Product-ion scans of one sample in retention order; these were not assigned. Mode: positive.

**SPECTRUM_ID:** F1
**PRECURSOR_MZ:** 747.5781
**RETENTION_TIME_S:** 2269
• 254.8329 → 100

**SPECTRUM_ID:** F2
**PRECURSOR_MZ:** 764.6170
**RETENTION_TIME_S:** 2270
• 102.1276 → 26
• 144.0986 → 12
• 605.6042 → 100
• 636.4005 → 26

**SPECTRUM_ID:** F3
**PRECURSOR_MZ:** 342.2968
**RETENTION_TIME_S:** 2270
• 80.9503 → 100
• 91.0592 → 39
• 152.0644 → 50
• 153.0646 → 75
• 166.0726 → 39
• 198.8587 → 43
• 301.0791 → 18

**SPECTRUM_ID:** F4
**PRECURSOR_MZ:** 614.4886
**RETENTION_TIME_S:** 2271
• 207.0314 → 30
• 208.0402 → 13
• 209.0352 → 26
• 221.0802 → 20
• 223.0619 → 27
• 223.0890 → 14
• 266.8703 → 11
• 266.9951 → 17
• 268.0000 → 34
• 268.9921 → 47
• 271.0013 → 11
• 281.0532 → 27
• 283.0422 → 100
• 285.0389 → 12
• 355.0752 → 47
• 357.0536 → 17
• 357.0734 → 43
• 357.0916 → 26
• 358.0716 → 22
• 369.2507 → 13
• 373.1042 → 13
• 403.9935 → 18
• 415.2425 → 14
• 415.2627 → 14
• 493.0575 → 30
• 496.8093 → 10
• 542.3737 → 16
• 581.1263 → 22

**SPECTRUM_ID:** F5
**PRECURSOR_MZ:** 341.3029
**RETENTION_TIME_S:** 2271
• 57.0743 → 9
• 77.0413 → 11
• 152.0534 → 18
• 152.0637 → 33
• 153.0723 → 45
• 165.0709 → 61
• 182.0778 → 8
• 215.0217 → 26
• 229.0385 → 55
• 247.0367 → 9
• 341.3010 → 100

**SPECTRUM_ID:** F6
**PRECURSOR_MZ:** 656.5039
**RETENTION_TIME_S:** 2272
• 282.2822 → 8
• 283.2563 → 9
• 383.2303 → 10
• 399.3566 → 29
• 399.3761 → 5
• 400.3553 → 7
• 400.3753 → 8
• 467.3760 → 41
• 638.5482 → 7
• 638.5894 → 100
• 656.4984 → 7

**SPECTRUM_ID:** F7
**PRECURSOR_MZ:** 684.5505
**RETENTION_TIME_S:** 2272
• 73.0475 → 19
• 147.0658 → 20
• 207.0228 → 5
• 207.0348 → 23
• 221.0847 → 30
• 265.0185 → 4
• 267.0011 → 34
• 281.0544 → 27
• 295.1153 → 19
• 340.9885 → 7
• 341.0180 → 100
• 342.0206 → 7
• 355.0557 → 36
• 355.0818 → 5
• 359.0271 → 7
• 400.9984 → 10
• 425.3376 → 18
• 429.0690 → 24
• 429.0941 → 97
• 474.9944 → 4
• 537.4654 → 6
• 537.5079 → 23
• 551.5233 → 12

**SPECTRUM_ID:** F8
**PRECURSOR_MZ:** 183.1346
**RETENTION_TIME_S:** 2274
• 51.9452 → 12
• 55.9344 → 6
• 56.9474 → 45
• 67.9373 → 28
• 80.9747 → 100
• 89.0378 → 24
• 96.9352 → 17
• 98.9811 → 26
• 115.0525 → 55
• 115.0598 → 27
• 140.0490 → 20
• 142.0691 → 31
• 154.0656 → 11
• 168.0622 → 39

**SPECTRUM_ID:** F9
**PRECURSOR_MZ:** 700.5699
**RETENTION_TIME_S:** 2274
• 57.0737 → 5
• 133.0858 → 7
• 399.3519 → 25
• 427.3063 → 38
• 441.3127 → 26
• 537.4932 → 100
• 637.5896 → 62
• 665.5392 → 16
• 700.5739 → 68

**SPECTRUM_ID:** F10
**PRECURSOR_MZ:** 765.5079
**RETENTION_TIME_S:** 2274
• 254.8340 → 4
• 501.3901 → 4
• 509.2910 → 6
• 511.3075 → 8
• 535.3105 → 6
• 589.4720 → 2
• 606.5876 → 11
• 680.6108 → 10
• 765.5098 → 100

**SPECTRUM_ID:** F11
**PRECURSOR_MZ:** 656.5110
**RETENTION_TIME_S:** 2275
• 100.0739 → 12
• 101.0794 → 5
• 109.1052 → 7
• 196.8685 → 5
• 283.2616 → 21
• 357.3252 → 7
• 383.2389 → 42
• 383.2558 → 10
• 400.3718 → 28
• 467.3709 → 71
• 481.4406 → 15
• 638.5588 → 14
• 638.5867 → 100
• 638.6204 → 9
• 656.5136 → 35

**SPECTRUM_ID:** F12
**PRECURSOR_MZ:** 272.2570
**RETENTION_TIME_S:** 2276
• 82.9513 → 20
• 86.0654 → 5
• 98.0617 → 5
• 100.0756 → 22
• 148.0836 → 20
• 149.0671 → 53
• 149.0817 → 33
• 227.1813 → 12
• 230.1343 → 25
• 230.1475 → 29
• 231.1277 → 33
• 254.2502 → 100

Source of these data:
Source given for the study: vinegar
Acquired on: Agilent 5977B,  TripleTOF5600
Material: commercial vinegar
Data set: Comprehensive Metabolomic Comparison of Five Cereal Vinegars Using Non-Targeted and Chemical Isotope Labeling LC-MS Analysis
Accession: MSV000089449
